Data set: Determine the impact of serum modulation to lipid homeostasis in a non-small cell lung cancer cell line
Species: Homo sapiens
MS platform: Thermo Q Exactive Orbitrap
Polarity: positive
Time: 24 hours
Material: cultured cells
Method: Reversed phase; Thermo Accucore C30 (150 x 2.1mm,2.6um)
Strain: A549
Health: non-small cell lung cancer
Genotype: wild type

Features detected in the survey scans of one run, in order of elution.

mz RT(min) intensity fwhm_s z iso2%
989.888 24.91 1.2e5 10 - -
624.569 24.91 1.2e5 8 - -
987.884 24.92 2.1e5 9 - -
1010.888 24.92 1.4e5 18 - -
1316.198 24.93 3.8e5 5 1 54
884.805 24.93 3.0e5 6 1 -
697.591 24.93 1.9e5 8 - -
907.872 24.93 1.9e5 10 - -
887.815 24.93 1.8e5 7 1 -
993.902 24.93 1.7e5 10 1 97
978.846 24.93 1.4e5 8 1 -
909.879 24.93 1.2e5 10 - -
864.801 24.94 3.7e5 8 1 42
983.868 24.94 3.4e5 10 1 -
885.871 24.94 1.3e5 9 1 105
990.891 24.94 1.2e5 9 - -
728.663 24.94 1.2e5 8 1 -
726.657 24.94 1.1e5 7 - -
735.546 24.95 1.1e6 8 1 13
867.811 24.95 8.4e5 8 1 44
957.857 24.95 6.9e5 8 1 78
877.844 24.95 4.9e5 8 1 84
875.837 24.95 4.3e5 8 1 -
985.879 24.95 3.4e5 28 1 -
873.831 24.95 3.2e5 7 1 -
981.860 24.95 2.8e5 9 1 -
991.896 24.95 1.5e5 11 1 -
997.919 24.95 1.3e5 27 1 -
742.648 24.96 5.1e5 8 1 17
881.857 24.96 2.7e5 8 1 66
871.823 24.96 2.5e5 8 1 -
965.881 24.96 2.4e5 8 1 94
969.896 24.96 2.2e5 10 1 82
956.851 24.96 2.1e5 9 - -
964.879 24.96 1.2e5 16 - -
698.594 24.96 1.2e5 6 - -
988.892 24.97 1.1e5 45 - -
837.799 24.98 1.4e5 13 - -
835.794 24.98 1.1e5 15 - -
973.910 24.99 1.1e5 8 - -
955.848 25.00 2.5e5 10 - -
838.785 25.01 4.9e5 9 - -
834.790 25.01 1.8e5 15 - -
841.795 25.01 1.4e5 7 1 -
849.821 25.02 1.1e5 6 1 -
839.787 25.04 2.6e5 9 1 -
808.775 25.05 1.5e5 13 - -
940.881 25.17 1.9e5 21 - -
1014.906 25.17 1.4e5 14 1 57
930.848 25.18 1.0e6 9 1 43
1011.896 25.18 2.6e5 14 1 76
947.905 25.18 2.4e5 18 1 75
938.812 25.18 1.9e5 9 - -
945.859 25.18 1.3e5 9 1 71
943.891 25.19 3.4e5 17 1 98
940.818 25.19 1.4e5 13 1 -
939.878 25.20 2.9e5 16 - -
939.816 25.21 1.2e5 10 - -
1037.910 25.21 1.2e5 20 - -
669.558 25.21 1.2e5 9 - -
664.602 25.22 1.1e6 9 1 12
941.884 25.23 2.9e5 17 1 -
923.834 25.24 1.9e5 9 - -
909.789 25.25 2.9e5 9 1 -
924.837 25.26 3.1e5 9 1 71
918.817 25.26 1.9e5 10 1 -
925.902 25.27 7.8e5 9 1 74
912.798 25.27 7.4e5 7 1 70
929.915 25.27 4.9e5 9 1 77
933.928 25.27 3.5e5 8 1 45
922.830 25.27 3.3e5 7 - -
638.587 25.27 2.0e5 7 1 -
928.770 25.27 1.9e5 9 1 83
928.829 25.27 1.3e5 8 - -
962.883 25.28 1.5e5 17 - -
920.824 25.30 2.5e5 7 1 -
961.879 25.31 2.8e5 16 - -
1164.286 25.31 1.2e5 26 - -
728.633 25.32 1.8e5 7 1 -
963.886 25.32 1.6e5 28 1 -
610.567 25.32 1.1e5 9 - -
902.836 25.33 2.5e5 7 1 -
608.559 25.33 2.3e5 9 1 -
915.939 25.33 1.7e5 7 - -
914.936 25.33 1.2e5 6 - -
907.912 25.34 9.9e5 7 1 60
894.809 25.34 4.9e5 7 1 100
911.926 25.34 3.5e5 7 1 61
892.803 25.34 3.0e5 8 1 -
883.774 25.34 2.9e5 6 1 47
910.922 25.34 2.6e5 7 - -
890.798 25.34 2.0e5 7 1 -
902.756 25.34 1.5e5 6 1 73
580.528 25.34 1.4e5 6 1 -
886.782 25.34 5.5e5 8 1 64
898.821 25.34 4.6e5 8 1 80
1363.200 25.34 2.6e5 5 1 54
695.572 25.35 9.5e5 7 1 15
917.945 25.35 1.2e5 6 - -
711.547 25.36 2.3e5 7 - -
881.898 25.40 7.4e5 7 1 73
889.924 25.40 2.5e5 7 1 64
861.831 25.41 9.4e5 6 1 -
885.911 25.41 4.2e5 7 1 86
874.814 25.41 1.8e5 5 1 68
870.800 25.41 1.8e5 6 1 107
860.768 25.41 1.5e5 6 1 -
868.795 25.41 1.3e5 7 1 -
925.872 25.41 1.1e5 6 - -
859.824 25.42 5.3e5 6 1 -
721.589 25.43 7.5e5 7 1 21
913.832 25.43 2.1e5 7 1 48
922.862 25.43 1.1e5 7 - -
857.757 25.44 2.2e5 7 1 -
910.822 25.44 2.0e5 6 1 -
737.562 25.44 1.4e5 8 - -
747.604 25.57 4.2e5 8 1 96
947.874 25.57 1.1e5 11 - -
1035.904 25.60 2.8e5 8 1 79
747.665 25.60 2.0e5 7 - -
371.357 25.60 1.3e5 8 - -
1032.894 25.60 1.2e5 9 1 -
1039.918 25.61 1.9e5 9 1 59
866.816 25.61 1.3e5 9 1 -
692.633 25.62 3.7e5 7 1 -
1009.891 25.62 1.1e5 20 - -
921.858 25.65 2.7e5 11 1 81
931.892 25.65 1.2e5 9 1 75
918.848 25.65 1.2e5 12 - -
678.618 25.69 1.4e5 7 1 -
248.058 25.69 1.1e5 615 - -
865.832 25.71 3.4e5 8 1 32
863.825 25.71 2.3e5 9 1 -
903.870 25.72 1.7e5 7 1 109
873.859 25.72 1.3e5 6 1 79
909.889 25.72 1.2e5 9 - -
895.843 25.73 3.4e5 8 1 64
892.832 25.73 1.3e5 9 1 54
862.822 25.74 3.5e5 8 - -
1011.899 25.74 1.3e5 21 1 -
907.883 25.75 1.9e5 9 1 -
912.837 25.75 1.7e5 7 1 -
901.862 25.76 1.2e5 7 1 -
567.555 25.79 1.2e5 20 - -
652.602 25.81 2.4e5 8 1 -
851.857 25.81 2.0e5 8 1 73
845.836 25.81 1.7e5 8 1 -
1277.259 25.81 1.5e5 5 1 -
640.696 25.81 1.5e5 22 - -
839.816 25.82 4.6e5 8 1 32
847.843 25.82 2.4e5 8 1 94
855.869 25.82 1.6e5 6 1 80
859.883 25.82 1.1e5 9 - -
1270.215 25.83 4.8e5 6 1 43
836.806 25.83 4.2e5 8 1 25
866.815 25.83 2.1e5 9 1 -
649.631 25.83 1.6e5 159 - -
843.830 25.83 1.2e5 8 - -
648.630 25.85 1.4e5 6 - -
652.642 25.85 1.3e5 6 - -
1263.171 25.86 7.6e5 6 1 43
645.557 25.86 6.0e5 8 1 12
650.635 25.86 1.8e5 9 1 -
1268.126 25.86 1.3e5 7 1 -
646.623 25.86 1.2e5 6 - -
821.827 25.91 1.3e5 7 - -
1289.185 25.92 4.7e5 6 1 54
823.834 25.92 1.4e5 7 1 80
827.847 25.92 1.1e5 8 - -
813.800 25.93 1.4e5 6 1 -
829.854 25.93 1.1e5 7 1 86
963.895 25.94 4.2e5 14 1 -
810.790 25.94 2.0e5 7 1 -
687.546 25.94 1.5e5 7 1 -
1322.246 25.94 1.3e5 8 1 66
671.573 25.95 7.8e5 8 1 14
1315.202 25.96 2.8e5 6 1 60
704.633 25.97 6.0e5 7 1 13
961.889 25.97 4.3e5 13 - -
965.903 25.97 3.0e5 14 1 56
1348.260 25.97 2.3e5 6 1 75
958.879 25.97 2.3e5 10 1 63
973.929 25.99 1.5e5 16 - -
975.936 25.99 1.2e5 16 - -
697.588 26.00 2.4e5 15 - -
962.892 26.01 2.8e5 15 - -
969.917 26.01 1.3e5 16 - -
945.907 26.02 5.2e5 10 - -
968.912 26.02 1.3e5 16 - -
614.587 26.03 3.2e5 8 1 -
698.592 26.03 1.5e5 15 - -
955.940 26.03 1.3e5 12 1 -
937.881 26.05 1.0e6 11 1 53
932.864 26.05 4.3e5 11 1 -
946.910 26.05 3.1e5 12 - -
950.924 26.05 2.4e5 10 - -
942.835 26.05 1.2e5 10 - -
935.874 26.06 8.5e5 10 1 -
943.900 26.06 4.4e5 12 1 -
941.893 26.06 3.9e5 10 1 -
